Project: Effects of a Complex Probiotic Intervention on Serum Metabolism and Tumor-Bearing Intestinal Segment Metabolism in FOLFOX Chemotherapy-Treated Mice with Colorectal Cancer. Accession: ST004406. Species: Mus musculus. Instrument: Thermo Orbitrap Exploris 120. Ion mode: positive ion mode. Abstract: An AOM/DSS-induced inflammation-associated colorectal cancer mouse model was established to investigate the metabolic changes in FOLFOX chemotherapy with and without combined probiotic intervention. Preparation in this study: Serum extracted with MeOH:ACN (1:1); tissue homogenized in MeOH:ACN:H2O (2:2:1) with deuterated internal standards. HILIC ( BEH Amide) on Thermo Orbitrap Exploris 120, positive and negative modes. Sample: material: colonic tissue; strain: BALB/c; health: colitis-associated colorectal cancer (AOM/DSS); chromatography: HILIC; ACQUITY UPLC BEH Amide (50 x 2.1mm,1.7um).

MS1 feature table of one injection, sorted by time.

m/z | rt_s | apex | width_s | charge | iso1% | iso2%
276.155 | 32 | 4.8e5 | 5 | - | - | -
414.248 | 32 | 4.7e5 | 3 | - | - | -
408.238 | 32 | 4.0e5 | 3 | - | - | -
128.143 | 32 | 3.8e5 | 15 | - | - | -
333.144 | 32 | 3.5e5 | 4 | - | - | -
114.091 | 32 | 3.5e5 | 7 | - | - | -
310.139 | 32 | 3.4e5 | 3 | - | - | -
362.174 | 32 | 2.9e5 | 3 | - | - | -
183.061 | 32 | 2.8e5 | 8 | - | - | -
127.086 | 32 | 2.7e5 | 4 | - | - | -
201.123 | 33 | 3.4e6 | 3 | - | - | -
165.051 | 33 | 1.4e6 | 11 | - | - | -
260.160 | 33 | 1.4e6 | 10 | - | - | -
145.097 | 33 | 1.4e6 | 3 | - | - | -
90.066 | 33 | 1.3e6 | 5 | - | - | -
813.683 | 33 | 1.2e6 | 7 | 1 | 49 | -
811.666 | 33 | 1.1e6 | 8 | 1 | 52 | -
242.284 | 33 | 3.8e5 | 3 | - | - | -
103.131 | 33 | 3.3e5 | 15 | - | - | -
884.615 | 33 | 3.5e6 | 3 | - | - | -
814.572 | 33 | 3.5e6 | 3 | 1 | 55 | -
476.306 | 33 | 3.5e6 | 3 | 1 | 18 | -
882.599 | 33 | 3.3e6 | 3 | - | - | -
298.096 | 33 | 2.8e6 | 3 | - | - | -
890.660 | 33 | 2.7e6 | 3 | 1 | 58 | -
90.178 | 33 | 2.2e6 | 3 | - | - | -
89.843 | 33 | 2.0e6 | 2 | - | - | -
84.286 | 33 | 1.9e6 | 5 | - | - | -
892.676 | 33 | 1.8e6 | 3 | - | - | -
848.655 | 33 | 1.8e6 | 3 | - | - | -
878.568 | 33 | 1.8e6 | 3 | - | - | -
840.587 | 33 | 1.7e6 | 3 | 1 | 46 | -
846.638 | 33 | 1.5e6 | 2 | - | - | -
914.661 | 33 | 1.4e6 | 3 | - | - | -
844.620 | 33 | 1.3e6 | 3 | - | - | -
175.144 | 33 | 1.2e6 | 4 | - | - | -
231.134 | 33 | 1.1e6 | 5 | - | - | -
117.102 | 33 | 9.7e5 | 4 | - | - | -
246.144 | 33 | 9.5e5 | 5 | - | - | -
804.590 | 33 | 8.6e5 | 3 | - | - | -
88.076 | 33 | 7.7e5 | 3 | - | - | -
214.253 | 33 | 7.6e5 | 3 | - | - | -
115.050 | 33 | 6.3e5 | 3 | - | - | -
705.590 | 33 | 6.0e5 | 5 | - | - | -
278.232 | 33 | 5.9e5 | 3 | - | - | -
800.558 | 33 | 5.1e5 | 3 | - | - | -
87.055 | 33 | 4.4e5 | 3 | - | - | -
788.556 | 34 | 3.4e6 | 3 | 1 | 51 | -
87.064 | 34 | 3.0e6 | 3 | - | - | -
92.734 | 34 | 2.9e6 | 3 | - | - | -
88.066 | 34 | 2.6e6 | 3 | - | - | -
85.287 | 34 | 2.5e6 | 3 | - | - | -
780.589 | 34 | 2.4e6 | 3 | 1 | 66 | -
221.113 | 34 | 1.9e6 | 3 | - | - | -
87.842 | 34 | 1.7e6 | 3 | - | - | -
250.093 | 34 | 1.5e6 | 3 | - | - | -
92.845 | 34 | 1.5e6 | 3 | - | - | -
850.669 | 34 | 1.4e6 | 3 | - | - | -
520.332 | 34 | 1.4e6 | 4 | 1 | 29 | -
88.177 | 34 | 1.2e6 | 3 | - | - | -
872.555 | 34 | 7.3e5 | 3 | - | - | -
92.621 | 34 | 6.1e5 | 3 | - | - | -
93.069 | 34 | 5.7e5 | 3 | - | - | -
92.286 | 34 | 5.3e5 | 3 | - | - | -
203.102 | 34 | 3.9e5 | 6 | - | - | -
453.210 | 34 | 2.9e5 | 3 | - | - | -
778.574 | 35 | 3.0e6 | 4 | 1 | 51 | -
88.290 | 35 | 2.7e6 | 3 | - | - | -
772.525 | 35 | 2.6e6 | 3 | 1 | 41 | -
824.610 | 35 | 2.5e6 | 4 | 1 | 67 | 15
846.540 | 35 | 2.0e6 | 3 | 1 | 60 | -
90.290 | 35 | 1.7e6 | 3 | - | - | -
88.401 | 35 | 1.3e6 | 3 | - | - | -
92.510 | 35 | 1.2e6 | 3 | - | - | -
821.584 | 35 | 1.2e6 | 2 | - | - | -
83.394 | 35 | 1.0e6 | 3 | - | - | -
92.958 | 35 | 1.0e6 | 3 | - | - | -
762.542 | 35 | 9.9e5 | 3 | - | - | -
83.170 | 35 | 7.9e5 | 4 | - | - | -
564.358 | 35 | 6.1e5 | 6 | - | - | -
93.182 | 35 | 5.0e5 | 3 | - | - | -
83.506 | 35 | 4.6e5 | 3 | - | - | -
88.514 | 35 | 3.8e5 | 4 | - | - | -
83.618 | 35 | 3.4e5 | 5 | - | - | -
89.731 | 35 | 2.2e6 | 4 | - | - | -
828.551 | 35 | 2.0e6 | 4 | 1 | 44 | -
738.542 | 35 | 1.8e6 | 4 | 1 | 65 | -
822.598 | 35 | 1.3e6 | 7 | 1 | 65 | -
844.525 | 35 | 1.1e6 | 4 | 1 | 56 | -
184.073 | 35 | 1.1e6 | 13 | - | - | -
80.503 | 35 | 8.6e5 | 5 | - | - | -
746.512 | 35 | 7.5e5 | 5 | 1 | 57 | -
85.511 | 35 | 6.5e5 | 3 | - | - | -
89.395 | 35 | 5.2e5 | 3 | - | - | -
88.510 | 35 | 4.9e5 | 3 | - | - | -
80.615 | 35 | 3.5e5 | 5 | - | - | -
84.397 | 36 | 2.7e6 | 3 | - | - | -
740.558 | 36 | 1.9e6 | 6 | 1 | 43 | -
332.331 | 36 | 1.6e6 | 4 | - | - | -
86.729 | 36 | 1.2e6 | 7 | - | - | -
722.511 | 36 | 1.0e6 | 7 | - | - | -
823.541 | 36 | 1.0e6 | 6 | - | - | -
85.399 | 36 | 9.5e5 | 4 | - | - | -
195.644 | 36 | 5.5e5 | 5 | - | - | -
818.508 | 36 | 4.0e5 | 3 | - | - | -
736.527 | 36 | 3.6e5 | 3 | - | - | -
800.614 | 37 | 1.3e6 | 5 | 1 | 40 | -
778.535 | 37 | 1.2e6 | 7 | 1 | 54 | -
90.291 | 37 | 3.7e5 | 6 | - | - | -
87.288 | 37 | 2.6e6 | 6 | - | - | -
87.512 | 37 | 2.3e6 | 7 | - | - | -
824.554 | 37 | 1.4e6 | 7 | 1 | 54 | -
714.543 | 37 | 5.9e5 | 8 | - | - | -
82.733 | 37 | 5.7e5 | 8 | - | - | -
802.533 | 37 | 4.6e5 | 7 | - | - | -
87.625 | 37 | 4.4e5 | 5 | - | - | -
710.510 | 37 | 3.8e5 | 8 | - | - | -
85.843 | 37 | 2.9e5 | 7 | - | - | -
757.510 | 37 | 2.7e5 | 7 | - | - | -
774.598 | 38 | 3.5e6 | 9 | 1 | 44 | 11
716.558 | 38 | 3.5e6 | 9 | 1 | 42 | -
792.550 | 38 | 2.2e6 | 8 | - | - | -
822.536 | 38 | 2.0e6 | 7 | - | - | -
703.544 | 38 | 7.3e5 | 7 | - | - | -
788.522 | 38 | 6.4e5 | 7 | - | - | -
312.362 | 38 | 5.5e5 | 3 | - | - | -
83.068 | 38 | 4.3e5 | 8 | - | - | -
85.395 | 38 | 3.7e5 | 8 | - | - | -
696.495 | 38 | 3.1e5 | 6 | - | - | -
726.538 | 39 | 3.3e6 | 8 | 1 | 38 | -
790.535 | 39 | 1.8e6 | 8 | 1 | 60 | -
84.062 | 39 | 1.4e6 | 9 | - | - | -
730.571 | 39 | 1.2e6 | 6 | - | - | -
370.368 | 39 | 8.7e5 | 4 | - | - | -
84.733 | 39 | 8.5e5 | 9 | - | - | -
82.957 | 39 | 8.3e5 | 9 | - | - | -
79.842 | 39 | 6.0e5 | 9 | - | - | -
82.953 | 39 | 5.1e5 | 5 | - | - | -
784.076 | 39 | 3.4e5 | 7 | - | - | -
392.352 | 39 | 3.4e5 | 3 | - | - | -
759.119 | 39 | 3.0e5 | 5 | - | - | -
84.173 | 39 | 6.4e5 | 9 | - | - | -
256.299 | 39 | 6.3e5 | 4 | - | - | -
189.644 | 39 | 4.8e5 | 8 | - | - | -
390.336 | 39 | 4.8e5 | 5 | - | - | -
302.305 | 39 | 4.7e5 | 5 | - | - | -
79.953 | 39 | 3.1e5 | 7 | - | - | -
798.535 | 40 | 3.0e6 | 8 | 1 | 46 | 16
340.320 | 40 | 2.5e6 | 5 | 1 | 22 | -
366.336 | 40 | 2.3e6 | 5 | - | - | -
732.519 | 40 | 1.8e6 | 7 | - | - | -
700.525 | 40 | 1.4e6 | 7 | 1 | 41 | -
728.557 | 40 | 1.3e6 | 10 | 1 | 45 | -
674.510 | 40 | 8.7e5 | 8 | 1 | 44 | -
705.561 | 40 | 8.1e5 | 7 | - | - | -
770.060 | 40 | 5.8e5 | 9 | - | - | -
752.518 | 40 | 4.4e5 | 9 | 1 | 54 | -
364.320 | 40 | 4.4e5 | 5 | - | - | -
794.510 | 40 | 4.2e5 | 5 | - | - | -
782.059 | 40 | 3.9e5 | 9 | - | - | -
783.070 | 40 | 3.8e5 | 11 | - | - | -
204.105 | 40 | 3.4e5 | 5 | - | - | -
82.281 | 40 | 3.3e5 | 9 | - | - | -
84.947 | 40 | 3.1e5 | 6 | - | - | -
688.524 | 40 | 3.0e5 | 10 | - | - | -
652.412 | 40 | 2.8e5 | 6 | - | - | -
698.513 | 40 | 2.6e5 | 8 | - | - | -
770.509 | 41 | 1.4e6 | 9 | 1 | 44 | -
738.506 | 41 | 1.1e6 | 8 | 1 | 54 | -
82.729 | 41 | 4.3e5 | 9 | - | - | -
328.321 | 41 | 3.5e5 | 5 | - | - | -
749.619 | 41 | 3.5e5 | 9 | - | - | -
81.619 | 41 | 2.8e6 | 5 | - | - | -
702.543 | 41 | 2.5e6 | 8 | - | - | -
81.507 | 41 | 2.5e6 | 5 | - | - | -
184.206 | 41 | 2.2e6 | 5 | 1 | 15 | -
83.060 | 41 | 9.7e5 | 3 | - | - | -
314.305 | 41 | 6.2e5 | 5 | - | - | -
771.066 | 41 | 4.7e5 | 7 | - | - | -
676.527 | 41 | 3.5e5 | 9 | - | - | -
758.062 | 41 | 3.2e5 | 6 | - | - | -
748.579 | 42 | 1.9e6 | 9 | 1 | 31 | -
704.558 | 42 | 1.6e6 | 8 | - | - | -
81.731 | 42 | 1.2e6 | 8 | - | - | -
228.268 | 42 | 8.3e5 | 5 | - | - | -
81.171 | 42 | 7.7e5 | 8 | - | - | -
180.086 | 42 | 7.7e5 | 7 | - | - | -
762.502 | 42 | 5.5e5 | 8 | - | - | -
715.511 | 42 | 5.5e5 | 7 | - | - | -
269.160 | 42 | 3.2e5 | 7 | - | - | -
322.273 | 42 | 3.0e5 | 3 | - | - | -
312.289 | 42 | 3.0e5 | 5 | - | - | -
208.154 | 42 | 2.8e5 | 5 | - | - | -
692.558 | 43 | 3.2e6 | 8 | 1 | 46 | 12
692.521 | 43 | 2.7e6 | 7 | 1 | 38 | 12
728.521 | 43 | 1.9e6 | 9 | 1 | 51 | -
80.062 | 43 | 4.7e5 | 7 | - | - | -
331.197 | 43 | 4.3e5 | 8 | - | - | -
664.526 | 43 | 4.2e5 | 8 | - | - | -
78.281 | 43 | 4.0e5 | 7 | - | - | -
